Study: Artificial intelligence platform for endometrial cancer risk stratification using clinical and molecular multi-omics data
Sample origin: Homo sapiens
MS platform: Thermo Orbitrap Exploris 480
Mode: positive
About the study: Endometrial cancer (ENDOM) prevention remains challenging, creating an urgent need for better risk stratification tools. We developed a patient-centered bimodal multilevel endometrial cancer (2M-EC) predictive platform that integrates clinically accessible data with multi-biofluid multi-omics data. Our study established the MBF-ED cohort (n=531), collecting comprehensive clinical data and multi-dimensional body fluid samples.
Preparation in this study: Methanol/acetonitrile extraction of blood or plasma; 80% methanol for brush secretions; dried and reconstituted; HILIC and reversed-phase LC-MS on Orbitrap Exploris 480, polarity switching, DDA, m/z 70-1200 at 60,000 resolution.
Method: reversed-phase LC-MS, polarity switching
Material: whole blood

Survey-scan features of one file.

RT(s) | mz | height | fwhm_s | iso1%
530 | 375.289 | 4.4e5 | 7 | -
531 | 440.314 | 2.2e6 | 3 | -
531 | 650.438 | 1.4e6 | 4 | -
531 | 433.367 | 8.2e5 | 11 | -
531 | 104.134 | 7.0e5 | 22 | -
532 | 279.232 | 4.1e6 | 5 | 27
532 | 84.081 | 3.4e6 | 31 | -
532 | 491.373 | 2.0e6 | 12 | 44
532 | 374.363 | 1.1e6 | 5 | -
532 | 281.248 | 1.1e6 | 3 | -
532 | 387.326 | 1.1e6 | 7 | -
532 | 533.381 | 1.0e6 | 6 | -
532 | 532.375 | 1.0e6 | 3 | -
532 | 221.154 | 9.7e5 | 5 | -
532 | 415.357 | 8.9e5 | 13 | -
532 | 251.201 | 8.5e5 | 9 | -
532 | 401.341 | 7.6e5 | 9 | -
532 | 352.321 | 6.9e5 | 5 | -
532 | 419.315 | 6.7e5 | 13 | -
532 | 91.054 | 5.8e5 | 8 | -
532 | 796.524 | 5.7e5 | 9 | -
532 | 776.563 | 5.2e5 | 5 | -
532 | 471.346 | 4.9e5 | 7 | -
532 | 496.315 | 4.8e5 | 3 | -
532 | 732.553 | 5.4e6 | 21 | -
532 | 361.273 | 4.4e6 | 5 | 24
532 | 621.303 | 3.1e6 | 3 | 40
532 | 643.285 | 3.0e6 | 3 | 35
532 | 467.373 | 2.3e6 | 10 | -
532 | 84.397 | 1.6e6 | 14 | -
532 | 562.298 | 1.1e6 | 4 | -
532 | 263.237 | 1.1e6 | 5 | -
532 | 299.258 | 9.3e5 | 4 | -
532 | 95.086 | 8.4e5 | 7 | -
532 | 817.625 | 6.3e5 | 9 | -
532 | 377.268 | 6.1e5 | 8 | -
533 | 135.084 | 3.9e6 | 23 | -
533 | 475.378 | 2.6e6 | 12 | 34
533 | 494.360 | 2.1e6 | 4 | 35
533 | 200.164 | 1.8e6 | 5 | -
533 | 589.426 | 1.8e6 | 3 | -
533 | 567.446 | 1.4e6 | 4 | -
533 | 457.367 | 1.1e6 | 6 | -
533 | 496.268 | 8.0e5 | 11 | -
533 | 287.237 | 7.4e5 | 3 | -
533 | 245.226 | 6.3e5 | 7 | -
533 | 149.023 | 4.5e5 | 9 | -
534 | 534.391 | 5.9e6 | 4 | 37
534 | 389.341 | 1.9e6 | 6 | 30
534 | 407.352 | 1.1e6 | 3 | -
534 | 165.091 | 9.2e5 | 5 | -
534 | 427.358 | 8.4e5 | 6 | -
534 | 133.135 | 7.6e5 | 17 | -
534 | 654.422 | 6.1e5 | 3 | -
534 | 600.468 | 5.7e5 | 16 | -
534 | 439.357 | 4.5e5 | 8 | -
534 | 1019.702 | 3.5e6 | 4 | 57
534 | 466.328 | 1.5e6 | 3 | -
534 | 125.000 | 1.2e6 | 3 | -
534 | 600.402 | 1.1e6 | 3 | -
534 | 1031.738 | 9.9e5 | 3 | -
534 | 405.336 | 6.2e5 | 19 | -
534 | 131.093 | 4.7e5 | 3 | -
535 | 1045.718 | 1.2e6 | 11 | -
535 | 524.413 | 1.0e6 | 4 | -
535 | 512.415 | 1.0e6 | 5 | -
535 | 721.464 | 5.8e5 | 5 | -
536 | 523.420 | 2.3e6 | 3 | -
536 | 545.401 | 1.9e6 | 3 | -
536 | 818.620 | 1.6e6 | 3 | -
536 | 226.120 | 6.8e5 | 3 | -
536 | 391.284 | 6.5e5 | 16 | -
536 | 385.307 | 6.2e5 | 3 | -
536 | 512.351 | 2.8e6 | 4 | 44
536 | 585.269 | 1.2e6 | 3 | -
536 | 583.508 | 9.0e5 | 9 | -
536 | 101.116 | 5.0e5 | 19 | -
537 | 794.584 | 6.2e6 | 15 | 51
537 | 579.292 | 4.9e6 | 3 | -
537 | 473.362 | 2.7e6 | 8 | 34
537 | 73.718 | 2.4e6 | 9 | -
537 | 269.227 | 2.4e6 | 3 | -
537 | 73.076 | 2.2e6 | 98 | -
537 | 299.139 | 2.1e6 | 3 | -
537 | 145.133 | 1.5e6 | 28 | -
537 | 80.050 | 1.4e6 | 42 | -
537 | 537.415 | 1.4e6 | 3 | -
537 | 300.290 | 1.4e6 | 3 | -
537 | 811.603 | 1.2e6 | 13 | -
537 | 765.539 | 9.8e5 | 9 | -
537 | 270.279 | 9.0e5 | 3 | -
537 | 439.203 | 8.0e5 | 7 | -
537 | 746.604 | 6.3e5 | 13 | -
537 | 435.347 | 5.8e5 | 8 | -
538 | 750.557 | 6.1e6 | 9 | 58
538 | 337.273 | 4.4e6 | 3 | -
538 | 519.404 | 3.7e6 | 4 | 35
538 | 551.328 | 3.7e6 | 9 | 43
538 | 84.286 | 3.6e6 | 14 | -
538 | 501.375 | 3.1e6 | 3 | -
